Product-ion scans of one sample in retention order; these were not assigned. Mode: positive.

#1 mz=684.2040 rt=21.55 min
mz,intensity
147.0662,82
149.0454,258
167.0561,28
207.0331,91
221.0851,422
223.0645,66
225.0436,235
239.0958,116
266.9999,92
281.0521,181
285.0107,176
295.1039,27
299.0625,115
341.0189,999
355.0710,633
359.0298,648
400.9858,163
415.0384,36
418.9967,43
429.0901,372
475.0049,70
489.0573,24

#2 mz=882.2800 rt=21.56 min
mz,intensity
149.0461,14
163.0609,48
165.0575,16
207.0699,23
223.0645,44
224.0654,17
225.0566,15
227.0413,10
237.0800,999
238.0805,465
239.0765,536
240.0776,109
241.0726,38
281.0602,11
282.0518,12
311.0982,38
312.1009,27
313.0968,34
357.0668,11
664.5690,10

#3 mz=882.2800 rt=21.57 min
mz,intensity
237.1012,66
238.0817,30
239.0502,41
240.1114,10
611.3076,18
831.2633,26
832.4238,137
833.2994,999

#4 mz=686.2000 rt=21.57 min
mz,intensity
147.0661,176
149.0453,524
221.0851,607
222.0855,178
223.0807,225
225.0438,386
239.0959,185
281.0520,211
285.0107,203
299.0621,139
341.0189,927
342.0194,511
343.0168,999
355.0710,523
356.0717,277
357.0689,579
359.0297,674
360.0305,360
361.0276,630
402.9838,189
429.0901,171
431.0880,329

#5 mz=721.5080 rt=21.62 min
mz,intensity
95.9580,17
98.8863,20
109.0108,22
184.0738,999
185.0771,97
195.8490,21
263.9327,18
370.7709,21
404.9554,21
408.3419,18
639.2773,20
662.2470,18

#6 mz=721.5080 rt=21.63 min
mz,intensity
184.0745,999
185.1591,86
433.1270,70
477.3592,82
525.5424,73
533.4493,78
563.3796,90
589.3646,82
591.4647,135
593.6884,70
633.5778,85
636.5867,80
647.4808,133
661.3594,406
663.5314,174
665.4166,107
677.3321,100
685.3504,75
686.4676,73
702.8604,112
703.6057,521
704.5394,202

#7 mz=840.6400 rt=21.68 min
mz,intensity
184.0450,999
185.0391,205
186.1371,80
525.4156,19
526.3459,11
555.3860,15
556.4314,10
782.6398,12

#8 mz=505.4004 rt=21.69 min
mz,intensity
252.8661,30
283.1965,41
347.1680,42
357.2530,33
379.2788,34
420.1103,43
425.7731,30
429.3451,29
441.8925,31
445.2910,89
446.2704,57
447.3144,324
459.3215,57
462.3714,44
463.2683,29
469.2877,43
470.3949,43
487.3199,317
488.3336,244
496.9997,872
500.3511,45
505.4069,999

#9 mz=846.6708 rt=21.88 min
mz,intensity
92.8918,55
104.1070,80
184.0740,999
230.7941,69
267.7632,71
283.2643,124
309.2811,101
311.7383,68
357.3789,69
375.1345,68
445.2936,72
468.9310,80
504.3482,377
506.3628,191
570.6643,71
594.3083,59
607.0544,63
620.3085,65
746.7252,82
837.4109,68

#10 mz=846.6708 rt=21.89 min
mz,intensity
184.0895,56
309.3521,31
478.4749,16
504.3693,171
506.3704,51
562.4151,27
661.6887,310
663.5724,35
684.7243,24
688.1151,17
782.6079,20
786.7136,39
787.8461,154
788.7089,999
804.0744,18
810.8307,126
811.6919,49
817.2083,75
827.7986,29
828.7449,89
829.7521,54
838.2327,17

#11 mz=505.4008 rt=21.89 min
mz,intensity
104.1342,94
125.0001,364
133.0904,102
137.0803,101
163.0154,638
181.0255,232
208.1965,127
212.7931,115
213.8505,102
324.3569,109
419.7152,125
445.2746,201
446.2752,489
447.2880,999

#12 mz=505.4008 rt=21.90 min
mz,intensity
217.2434,9
279.2346,9
382.4371,10
407.3114,9
413.8344,11
417.2772,10
418.3979,10
428.3099,10
445.2911,46
446.3622,51
447.3228,271
448.3672,11
461.2792,11
469.6718,10
470.3604,11
475.9629,24
487.3250,94
488.3433,80
489.3709,10
496.8632,216
497.4792,111
505.4063,999

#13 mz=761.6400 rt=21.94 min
mz,intensity
184.0637,999
185.0191,202
186.0276,41
742.6525,101
743.6623,86

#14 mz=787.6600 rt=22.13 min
mz,intensity
184.0127,999
185.0300,242
186.0345,95
727.5358,16
769.6357,262

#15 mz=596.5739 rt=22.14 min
mz,intensity
133.0588,999
143.0640,778
143.1395,774
144.1050,766
201.1525,801
219.8961,810
246.8585,762
247.0802,841
268.9268,813
303.3475,787
345.8955,823
356.9120,702
395.3278,735
481.8206,792

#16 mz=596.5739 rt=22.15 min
mz,intensity
305.1348,33
312.2984,36
356.3596,61
412.2460,30
455.1096,43
464.1519,49
466.2878,53
467.3526,132
491.2078,77
497.3078,51
511.4910,40
522.7083,37
523.4283,158
533.6004,31
536.2502,86
537.3719,95
538.2623,104
539.2109,39
551.9343,44
578.0078,135
579.3260,999
587.2813,108

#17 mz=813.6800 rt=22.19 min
mz,intensity
184.0143,999
185.0318,328
186.1046,97
753.5541,13
754.5283,24
755.3831,14
795.6981,318
796.6724,106

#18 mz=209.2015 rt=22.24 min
mz,intensity
69.1026,32
97.1276,27
123.1307,19
124.1612,216
139.0898,523
149.0525,619
152.1675,349
153.1142,162
163.1694,49
166.2134,121
167.1252,451
168.0652,31
181.2068,91
191.0661,999
206.2268,40

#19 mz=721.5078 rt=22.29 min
mz,intensity
184.0795,52
477.3156,23
505.3223,23
553.0432,20
591.5683,25
612.5059,22
617.4088,20
621.1820,19
623.5565,31
636.3082,57
637.3558,23
647.4505,21
658.6899,28
661.3452,111
662.4529,19
663.3848,66
675.6729,18
684.9960,23
685.8203,43
703.5708,134
704.6118,35
721.5133,999

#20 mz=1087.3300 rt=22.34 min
mz,intensity
430.1317,352
733.7769,383
783.9845,360
800.5848,282
801.5406,367
807.7361,605
826.5726,467
831.0146,363
834.8162,385
885.3558,365
986.1603,355
986.9574,449
989.4705,501
1002.2923,805
1003.1337,289
1005.0977,408
1027.7690,672
1029.1007,436
1038.1705,607
1044.9001,582
1051.9325,999
1069.4054,812

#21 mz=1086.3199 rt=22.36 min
mz,intensity
678.3424,183
783.6387,158
807.6039,211
829.5411,307
863.1138,161
936.5798,334
956.2286,189
990.9560,199
1000.5372,208
1001.6706,787
1024.4333,174
1026.4808,999
1027.8693,167
1028.7196,257
1037.1932,144
1047.5834,148
1048.9473,191
1050.5850,163
1067.9967,552
1068.6521,438
1069.2860,164
1075.2198,199

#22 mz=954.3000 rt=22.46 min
mz,intensity
149.0451,13
163.0610,44
207.0327,10
207.0693,30
221.0852,11
223.0645,50
224.0653,13
225.0464,14
237.0802,999
238.0808,264
239.0767,200
281.0520,17
311.0990,57
312.1006,21
313.0967,17
355.0704,10

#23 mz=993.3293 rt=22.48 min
mz,intensity
353.1231,66
594.3668,90
739.5250,72
758.3445,71
824.6916,80
827.8823,104
835.7253,86
843.7725,68
890.5605,82
905.0605,113
907.5370,385
908.3619,319
932.9007,166
933.6131,769
934.4539,283
935.5926,376
955.5655,115
956.6847,113
965.2636,70
974.8819,302
975.8083,999
976.7414,531

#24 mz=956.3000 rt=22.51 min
mz,intensity
237.0767,57
238.0756,32
239.0499,34
609.2167,11
684.2562,13
685.3084,20
893.2032,16
906.3466,164
907.2961,999

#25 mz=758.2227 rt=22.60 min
mz,intensity
147.0662,178
149.0454,551
167.0559,60
207.0331,96
221.0852,497
223.0643,34
225.0437,261
239.0959,137
267.0000,60
281.0522,999
285.0107,109
299.0627,636
326.9670,122
341.0190,714
344.9776,143
355.0712,451
359.0299,481
400.9861,50
415.0383,550
429.0902,171
475.0055,73
503.1093,39

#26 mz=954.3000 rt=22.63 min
mz,intensity
149.0439,22
163.0611,39
207.0697,21
223.0631,52
237.0799,999
238.0805,236
239.0764,208
269.8441,16
281.0507,24
311.0968,41
432.8615,15
433.3409,16
464.5287,15
535.6095,15
578.0471,16
584.5190,15
593.6245,15
695.6874,14
707.2338,18
830.6732,18
909.5271,17
921.6177,16

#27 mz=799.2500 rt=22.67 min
mz,intensity
184.0600,999
547.4109,13
738.6117,10
739.6150,64
740.5643,21
781.1948,23
781.8109,189

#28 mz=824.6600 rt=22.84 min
mz,intensity
184.0364,999
538.5812,16
641.7144,16
683.6976,206
764.7026,132
765.7070,249
806.8749,11
807.7633,11

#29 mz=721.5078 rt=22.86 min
mz,intensity
162.9123,200
184.0732,999
188.8513,187
193.1985,205
215.8173,189
261.1136,230
311.3036,237
371.1608,266
373.1198,265
599.4827,202

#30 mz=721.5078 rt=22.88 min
mz,intensity
260.9976,106
465.4075,245
479.3710,119
491.3896,148
505.0162,106
533.3189,109
548.4418,105
591.3838,171
605.3633,117
620.4056,156
636.4983,121
637.4244,123
647.4360,196
661.2609,498
662.4627,126
663.4432,636
665.7681,106
675.3279,109
685.6429,190
703.4570,999
704.4256,333
710.2073,109

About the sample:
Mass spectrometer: LTQ Velos ETD
Run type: pooled QC
Method: LC-MS/MS lipidomics, positive mode
Title: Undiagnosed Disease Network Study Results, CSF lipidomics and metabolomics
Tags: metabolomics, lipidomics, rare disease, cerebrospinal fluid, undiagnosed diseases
